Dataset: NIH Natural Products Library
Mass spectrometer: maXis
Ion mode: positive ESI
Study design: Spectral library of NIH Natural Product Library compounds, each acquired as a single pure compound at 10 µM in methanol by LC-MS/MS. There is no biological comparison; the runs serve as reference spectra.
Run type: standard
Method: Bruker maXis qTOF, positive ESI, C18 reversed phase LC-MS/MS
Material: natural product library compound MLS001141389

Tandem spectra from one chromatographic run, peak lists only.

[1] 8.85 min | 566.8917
106.939 24
122.095 25
145.964 20
153.065 24
158.964 62
176.988 21
181.049 48
185.899 29
215.131 22
216.101 18
225.084 23
226.954 100
257.270 18
282.283 21
294.942 18
298.343 20
311.303 17
325.321 20
332.276 18
333.285 23
337.202 20
428.376 18
436.921 19
463.009 20
563.368 48
564.277 18
564.383 45
565.380 27

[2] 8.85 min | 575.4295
129.987 4
162.943 5
245.147 3
313.981 3
333.179 5
351.174 10
352.180 7
360.393 3
367.230 3
371.159 7
372.164 3
397.312 3
401.939 5
436.787 4
437.232 3
442.132 3
463.252 4
463.306 21
464.304 9
465.300 3
466.062 4
495.800 4
513.437 4
570.343 4
572.908 4
573.393 4
573.537 4
575.428 100

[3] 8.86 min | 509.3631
123.036 30
143.862 21
206.013 26
206.982 33
224.042 21
226.956 29
242.986 17
272.295 25
275.011 26
306.970 26
325.823 32
367.230 18
371.153 25
421.214 22
441.295 19
449.266 26
460.293 23
467.314 20
469.313 21
471.112 21
471.358 20
491.400 35
493.847 27
506.314 20
506.348 26
507.234 44
507.319 75
509.367 100

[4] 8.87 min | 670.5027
156.063 10
158.968 13
197.980 12
226.951 15
227.193 10
239.090 12
247.850 10
265.978 11
283.263 28
284.262 35
309.977 11
311.292 57
312.297 26
321.966 10
329.239 11
357.139 11
360.759 10
420.887 11
446.251 14
447.275 10
484.910 10
553.295 11
558.380 22
559.375 24
573.437 10
593.313 10
667.128 11
670.499 100

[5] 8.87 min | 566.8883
103.070 25
109.063 25
123.096 21
153.050 30
158.965 42
167.113 25
168.002 27
173.093 24
181.049 37
182.156 20
182.896 22
226.955 100
236.160 25
268.146 20
298.920 24
332.224 21
358.257 21
373.238 25
375.269 24
394.275 25
455.727 24
472.352 22
492.680 23
508.461 22
532.888 22
563.383 23
564.389 58
565.335 27

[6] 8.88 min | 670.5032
129.996 7
158.960 7
171.062 8
198.008 8
221.097 7
226.954 25
233.206 7
234.161 7
252.997 9
283.258 38
284.269 13
285.019 8
311.297 20
312.306 17
316.122 7
334.119 7
438.212 7
446.256 20
446.290 17
555.405 7
558.380 31
559.383 11
640.389 9
667.544 9
668.092 7
668.567 16
668.608 11
670.497 100

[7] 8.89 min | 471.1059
116.053 94
127.146 19
129.982 31
139.137 22
142.023 46
172.118 100
173.125 23
185.118 26
189.019 25
192.988 32
201.974 25
204.090 31
205.965 27
208.067 22
265.961 26
271.308 18
295.000 28
301.003 25
308.826 17
311.286 34
328.319 20
330.186 21
433.363 33
465.883 19
468.292 30
469.323 31
469.387 61
469.429 33

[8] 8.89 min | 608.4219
107.963 8
129.989 9
132.987 8
137.063 11
192.082 9
195.062 10
203.042 9
254.935 10
263.161 8
269.952 8
283.265 16
297.058 9
299.048 8
311.286 7
316.055 7
317.057 17
335.069 15
365.223 8
380.930 7
496.927 9
564.248 8
565.265 11
592.472 7
605.424 15
606.380 11
606.435 20
606.915 9
608.419 100

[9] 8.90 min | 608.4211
107.969 6
158.972 6
177.124 7
197.982 6
221.975 5
223.130 6
226.951 7
265.972 6
281.052 7
282.279 9
283.269 9
300.028 6
302.030 6
310.302 5
315.062 9
333.071 7
334.081 8
335.067 18
337.006 5
361.279 5
438.238 6
445.429 5
497.976 6
551.431 6
565.272 6
605.435 14
606.411 7
608.424 100

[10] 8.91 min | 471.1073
114.050 19
116.053 91
122.096 33
124.878 14
125.099 20
126.125 17
128.153 19
133.986 17
158.969 15
172.116 100
173.117 18
174.113 21
198.014 13
206.014 12
268.031 16
286.030 23
295.087 11
319.053 12
410.195 18
421.780 19
422.238 22
440.503 14
465.202 11
468.302 13
468.341 24
469.334 35
469.405 17
471.104 11

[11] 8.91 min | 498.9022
120.966 38
129.985 42
158.962 100
168.982 47
172.119 32
192.080 42
197.975 59
226.950 42
235.220 30
252.877 33
252.976 48
265.109 70
270.280 56
285.820 38
288.025 53
319.220 26
342.321 94
343.036 38
356.190 42
370.017 45
376.137 64
387.203 53
394.217 50
462.351 48
481.823 56
483.410 55
496.330 67
497.350 47

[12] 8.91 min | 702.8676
122.098 43
128.034 22
158.963 39
160.955 23
190.083 24
190.124 23
193.789 19
226.954 100
227.107 21
239.929 20
243.936 24
265.966 23
291.236 19
306.195 22
312.957 22
320.152 25
321.204 21
326.174 22
362.934 19
375.185 20
418.194 20
430.907 19
489.327 22
563.139 20
669.483 47
699.469 24
699.995 20
700.437 35

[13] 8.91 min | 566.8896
95.079 15
109.064 16
122.096 14
124.941 12
154.824 11
158.964 100
160.973 16
181.050 13
186.932 19
219.090 13
226.948 21
233.158 12
237.150 15
251.014 19
261.132 15
292.927 14
304.286 15
329.254 11
330.255 13
364.202 12
371.163 13
435.846 13
469.341 12
504.017 12
532.867 13
563.379 42
564.372 22
564.605 12

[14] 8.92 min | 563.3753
125.101 16
129.983 13
134.995 15
143.983 17
158.964 29
165.011 13
206.171 11
226.823 14
226.957 19
272.947 13
283.295 15
297.097 17
310.318 14
313.291 12
325.671 12
339.814 12
359.089 18
370.243 13
403.395 12
428.361 13
453.378 15
454.714 14
468.104 14
485.342 14
516.452 14
561.397 26
561.488 14
563.377 100

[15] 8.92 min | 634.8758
134.998 36
156.002 31
158.963 100
177.065 26
195.889 29
205.044 28
226.954 99
240.959 28
268.891 29
283.261 28
284.271 26
311.304 25
312.337 28
362.211 38
374.275 33
384.338 34
474.314 38
476.325 27
481.329 26
513.349 26
543.570 28
547.408 28
549.307 26
592.347 28
599.397 25
632.098 32
632.426 26
632.583 31

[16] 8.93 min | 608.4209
128.955 3
147.073 3
148.066 3
161.069 3
235.779 3
255.070 3
265.145 3
267.324 4
267.721 3
283.263 4
298.691 3
317.058 9
318.063 7
319.031 3
323.917 3
333.066 3
335.070 10
336.066 4
387.227 3
523.220 3
564.271 5
565.268 4
566.273 3
605.436 5
606.394 4
606.441 7
606.874 4
608.421 100

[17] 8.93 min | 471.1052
116.055 100
122.105 26
128.147 29
128.955 47
129.987 20
130.876 27
148.006 23
158.962 32
168.912 22
172.119 68
173.120 24
184.895 31
198.996 22
204.099 29
210.085 31
225.885 27
230.781 21
234.028 23
242.848 29
270.110 21
285.033 19
294.018 24
296.926 19
322.267 26
329.171 20
356.081 26
468.336 23
469.379 31

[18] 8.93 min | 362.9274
122.099 32
158.965 100
168.103 29
176.148 39
226.951 55
249.191 28
268.301 28
290.042 48
315.182 30
334.111 29
348.171 41

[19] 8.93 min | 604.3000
158.967 24
173.899 18
175.108 21
197.975 17
227.954 19
237.102 24
275.944 18
281.012 18
289.111 21
299.032 33
315.055 68
316.063 23
317.048 29
317.055 21
333.070 34
335.068 51
354.884 17
406.133 20
507.230 18
523.222 24
563.102 18
563.273 100
564.275 30
565.262 51
566.271 22
601.470 24
602.448 18
602.581 18

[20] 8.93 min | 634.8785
129.989 25
158.964 100
180.961 22
186.951 27
226.953 58
227.960 25
230.105 21
240.970 26
249.229 26
271.154 23
284.281 29
309.306 27
311.301 43
321.157 28
333.213 30
362.923 22
363.192 25
372.160 23
426.169 25
465.790 33
521.312 26
593.312 22
605.341 24
616.503 26
631.443 25
632.483 23
632.884 24
633.341 38

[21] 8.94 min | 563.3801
109.101 23
130.080 19
158.963 28
166.063 25
183.225 18
192.152 23
195.190 19
197.981 20
226.949 51
227.951 21
237.994 18
274.178 18
281.296 19
281.329 28
287.191 23
340.082 22
347.110 23
350.202 27
424.309 20
451.245 22
469.301 21
492.444 21
527.401 23
541.943 22
560.300 20
560.799 20
561.391 85
563.380 100

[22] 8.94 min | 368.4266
154.853 14
202.006 21
282.268 18
284.296 19
322.711 16
324.332 15
325.182 5
350.213 26
354.131 19
366.187 26
366.225 6
368.428 100

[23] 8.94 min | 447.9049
102.085 44
107.965 40
158.965 100
168.894 43
173.052 24
195.068 16
233.134 26
269.868 30
270.254 46
272.266 24
273.114 31
302.099 28
303.287 32
307.785 5
308.194 20
318.790 40
353.240 19
358.150 36
374.795 39
375.146 39
389.262 31
429.408 36
445.323 29
445.371 26
446.320 43

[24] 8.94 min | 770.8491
108.083 45
153.058 42
158.964 77
178.028 35
182.200 50
192.113 41
197.021 34
218.922 43
226.950 100
227.955 33
243.944 31
255.063 34
259.103 37
292.116 44
335.233 37
345.173 33
354.911 37
359.873 32
362.923 79
379.914 35
414.292 48
427.357 33
438.267 31
497.306 35
503.834 35
563.083 39
702.630 33
720.468 40

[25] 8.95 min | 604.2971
129.985 21
140.878 13
164.821 13
191.143 24
219.094 29
237.106 17
254.074 14
262.744 12
269.099 13
287.112 25
293.239 13
299.028 73
301.027 14
306.999 12
315.058 75
316.057 15
317.051 13
327.036 12
333.069 100
334.071 31
335.067 25
336.079 16
463.180 13
537.382 12
563.272 24
564.267 29
564.858 12
565.272 35

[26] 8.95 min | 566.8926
122.096 22
158.962 98
180.129 19
185.075 19
226.950 100
236.169 18
238.161 16
250.146 21
262.157 22
270.289 26
271.967 15
279.192 30
300.357 19
313.177 21
314.330 20
315.054 16
435.960 21
441.212 25
456.301 22
479.290 16
481.266 22
529.352 16
564.375 87
564.451 23
564.561 27
564.593 20
564.640 21
565.381 43

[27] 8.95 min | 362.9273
107.055 38
158.963 100
226.958 25
268.300 12
272.804 4
288.179 21
360.174 11
360.291 17

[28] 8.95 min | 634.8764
119.088 31
129.988 25
158.963 87
161.109 34
163.045 23
224.934 24
226.953 100
227.959 23
232.962 33
240.952 34
255.230 27
265.966 23
282.293 27
283.264 27
307.173 33
310.309 47
311.320 23
368.371 35
409.141 37
418.250 40
467.172 24
535.275 30
563.416 27
584.057 30
591.285 25
601.135 29
632.396 30
633.344 31

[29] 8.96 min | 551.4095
107.969 20
133.986 29
207.100 24
207.871 23
223.138 26
296.337 22
298.347 44
299.353 36
311.219 23
313.188 22
315.181 20
345.242 26
346.175 29
355.213 22
357.147 28
369.216 22
376.985 21
388.428 26
407.288 20
412.259 27
413.157 22
483.299 28
483.334 24
508.264 28
516.287 28
549.552 28
551.403 46
551.411 100

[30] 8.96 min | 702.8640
107.071 14
122.097 25
144.929 14
156.952 11
158.963 43
181.813 11
194.998 12
198.145 14
207.060 13
226.950 100
252.143 14
256.969 14
305.212 12
357.147 14
372.247 16
420.814 12
439.291 25
476.319 13
480.271 12
507.165 14
530.383 16
580.340 14
661.451 12
669.969 12
670.459 13
691.425 12
699.492 14
700.935 12

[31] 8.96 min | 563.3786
117.096 17
122.111 15
158.960 17
184.888 17
186.888 17
226.951 29
227.965 16
241.138 17
258.132 14
279.189 16
282.280 16
292.884 17
303.147 17
311.320 14
313.209 17
315.040 17
331.166 15
357.147 17
421.247 17
433.284 17
478.959 19
505.338 14
530.814 14
538.162 14
560.302 17
560.401 14
561.390 47
563.378 100

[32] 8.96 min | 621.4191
109.107 11
158.964 13
226.954 12
242.955 11
265.957 18
299.025 15
301.029 16
305.018 11
311.145 12
315.060 45
317.055 38
333.065 35
334.089 12
335.064 40
371.929 10
411.956 12
416.270 12
421.238 12
488.731 11
501.132 10
521.224 16
522.229 35
523.218 35
585.395 12
599.423 11
619.401 15
619.439 12
621.419 100

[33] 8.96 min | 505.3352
122.100 19
128.949 19
184.893 15
185.896 28
186.882 9
198.995 15
244.167 25
253.111 3
258.221 22
302.274 23
371.141 20
371.177 20
392.305 16
397.252 20
410.882 7
426.179 16
437.237 20
438.253 16
446.302 22
458.276 6
463.236 15
496.292 15
502.363 16
503.264 11
503.325 15
503.373 16
503.439 14
505.334 100

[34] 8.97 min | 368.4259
159.117 19
168.074 27
171.143 14
184.893 23
191.104 27
232.094 15
249.281 23
250.959 29
257.247 27
266.126 23
282.106 34
284.287 8
302.219 21
308.084 21
324.319 54
325.320 27
339.193 23
350.174 35
368.425 100

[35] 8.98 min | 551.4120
115.020 32
129.988 37
131.888 27
181.110 42
205.116 24
214.167 22
233.266 24
244.854 29
250.234 30
265.960 32
268.185 32
272.143 29
274.140 32
298.343 65
326.290 25
369.219 62
375.197 37
377.201 29
385.925 27
415.262 24
443.303 33
494.997 29
501.193 25
541.962 31
549.350 29
549.391 73
549.499 26
551.404 100

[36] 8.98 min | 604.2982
129.982 26
158.968 35
177.120 25
233.065 24
253.069 25
299.025 58
301.022 32
315.053 89
316.061 24
317.045 59
318.043 29
329.252 30
333.068 100
334.074 30
335.063 35
347.182 28
362.181 29
520.372 25
523.241 32
537.400 25
538.017 25
563.263 78
563.268 100
564.273 57
565.274 57
566.266 40
601.356 27
601.457 24

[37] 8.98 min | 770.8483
100.866 14
127.033 15
129.991 13
158.964 20
183.814 12
202.803 16
218.112 11
226.954 100
227.958 12
230.961 15
233.004 12
243.943 14
265.955 13
323.130 13
357.143 12
362.924 25
379.144 15
412.860 13
429.306 11
431.073 14
431.937 14
435.270 11
563.844 11
573.479 13
587.857 11
699.479 22
727.489 12
739.872 12

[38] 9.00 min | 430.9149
158.966 29
160.969 15
182.882 12
219.873 16
226.954 11
227.271 9
227.956 14
310.793 7
311.295 100
312.294 34
312.874 6
313.022 3
326.826 9
349.135 12
365.127 13
428.354 11
429.224 10
429.296 8
429.328 15

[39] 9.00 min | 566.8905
116.939 20
158.962 100
159.974 34
165.091 28
173.083 22
180.080 20
208.241 29
226.954 44
229.135 20
282.152 25
282.266 23
283.257 24
310.299 17
312.174 26
315.159 18
318.166 19
327.200 18
366.890 33
371.152 20
421.728 27
522.964 27
549.340 20
563.366 22
564.379 58
564.634 20
565.135 20
565.333 21
565.346 17

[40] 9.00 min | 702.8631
120.983 14
130.839 17
130.934 16
130.998 15
139.113 12
158.964 48
190.120 14
216.924 15
226.953 100
227.061 17
234.154 17
292.257 14
294.955 13
302.228 16
320.196 13
323.095 13
350.166 14
362.921 23
414.788 14
447.891 16
482.283 13
550.316 15
567.110 13
585.451 14
619.423 13
620.895 16
698.659 13
700.549 13

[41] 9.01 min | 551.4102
129.990 43
175.959 32
209.858 31
243.098 28
265.960 29
298.304 27
298.343 80
299.350 29
305.218 33
338.057 30
342.281 32
367.172 35
369.211 35
369.250 35
370.202 34
383.202 32
387.737 34
388.863 32
400.870 35
421.262 35
427.720 31
429.265 46
454.732 38
520.509 40
548.823 42
549.261 31
549.350 31
551.407 100

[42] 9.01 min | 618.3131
110.931 14
111.070 12
158.958 14
161.900 12
170.934 16
175.036 13
175.952 12
191.145 18
226.958 25
271.067 16
279.003 12
298.197 13
299.024 15
315.058 68
316.060 15
317.059 61
319.036 19
333.066 100
334.075 35
335.067 40
336.066 16
381.224 11
411.152 16
445.103 12
521.225 52
522.222 29
523.216 61
524.223 17

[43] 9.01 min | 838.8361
123.100 10
141.940 11
158.964 34
159.966 9
161.103 9
175.120 10
193.239 9
197.974 9
216.920 11
218.921 9
226.950 100
253.173 9
260.124 11
264.990 11
265.963 13
277.153 16
295.940 9
320.870 10
346.155 11
362.928 37
379.931 10
439.882 9
465.250 9
480.911 14
498.111 9
701.724 11
722.522 11
802.508 11

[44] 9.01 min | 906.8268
152.172 17
158.051 19
158.963 35
181.056 20
200.790 18
217.119 17
226.951 100
227.959 32
263.315 17
266.961 17
281.969 22
291.129 17
311.927 25
313.110 24
349.132 24
356.075 17
362.932 46
385.112 17
423.196 21
427.873 20
429.146 16
430.061 18
430.906 26
466.251 18
498.897 17
498.933 17
525.256 17
879.565 19

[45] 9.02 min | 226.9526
100.954 27
131.081 17
144.078 37
156.091 19
158.099 39
166.070 32
182.092 27
183.090 21
183.114 23
184.101 35
185.113 40
193.074 29
194.084 18
195.092 32
197.110 35
198.120 24
209.107 100
209.130 31
210.107 27
210.133 27
212.114 29
213.141 23
224.144 32
225.137 27

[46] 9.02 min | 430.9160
135.930 23
138.123 15
152.072 24
158.961 65
187.095 24
226.952 39
309.280 12
311.292 100
312.308 55
366.289 25
385.148 23
386.348 16
428.294 16
429.221 8
429.316 23

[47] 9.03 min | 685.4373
145.966 18
158.965 42
199.096 14
215.017 15
224.150 14
226.956 24
242.928 14
282.953 16
297.271 19
311.303 34
312.308 14
313.290 15
320.864 14
329.242 14
401.170 15
417.225 15
496.275 15
527.376 14
534.544 19
614.906 18
616.150 20
617.515 20
620.540 17
638.566 14
640.576 19
682.942 19
683.421 14
685.437 100

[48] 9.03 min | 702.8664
131.950 18
134.932 18
158.964 69
159.974 15
226.952 100
227.958 30
228.954 15
265.964 17
269.949 16
270.976 17
271.891 16
294.887 17
312.294 15
325.153 15
348.152 15
350.145 20
362.932 23
364.885 15
369.224 16
376.202 20
431.290 16
434.297 23
585.381 19
651.888 16
669.460 17
670.382 19
699.387 15
699.998 15

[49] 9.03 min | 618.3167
157.107 11
170.935 12
191.146 11
229.950 11
236.809 11
238.100 11
240.962 14
271.080 27
283.087 12
283.274 13
299.025 40
305.139 13
310.304 11
315.057 85
315.383 11
316.056 17
317.054 18
328.946 12
333.065 100
334.069 28
335.069 36
457.326 12
481.258 11
521.222 62
523.234 23
557.329 13
578.286 13
616.484 11

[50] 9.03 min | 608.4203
149.050 26
150.129 24
158.965 27
184.901 26
197.977 24
221.085 30
243.934 38
265.961 26
274.180 22
281.049 40
285.009 58
301.220 22
310.321 40
311.960 28
329.257 26
355.075 54
356.074 35
371.184 23
372.167 23
385.953 23
400.985 55
416.892 27
420.006 28
525.828 25
565.270 22
605.429 50
606.350 25
608.425 100

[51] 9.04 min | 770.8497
109.088 11
129.987 11
142.035 9
158.964 34
160.960 14
171.003 14
184.891 11
185.812 12
219.048 9
220.119 10
226.953 100
227.958 13
237.027 10
265.971 12
275.695 13
277.941 11
313.220 11
320.329 12
327.806 13
343.127 12
362.929 16
430.913 10
431.929 17
464.196 10
473.314 12
500.830 10
598.352 12
701.415 17
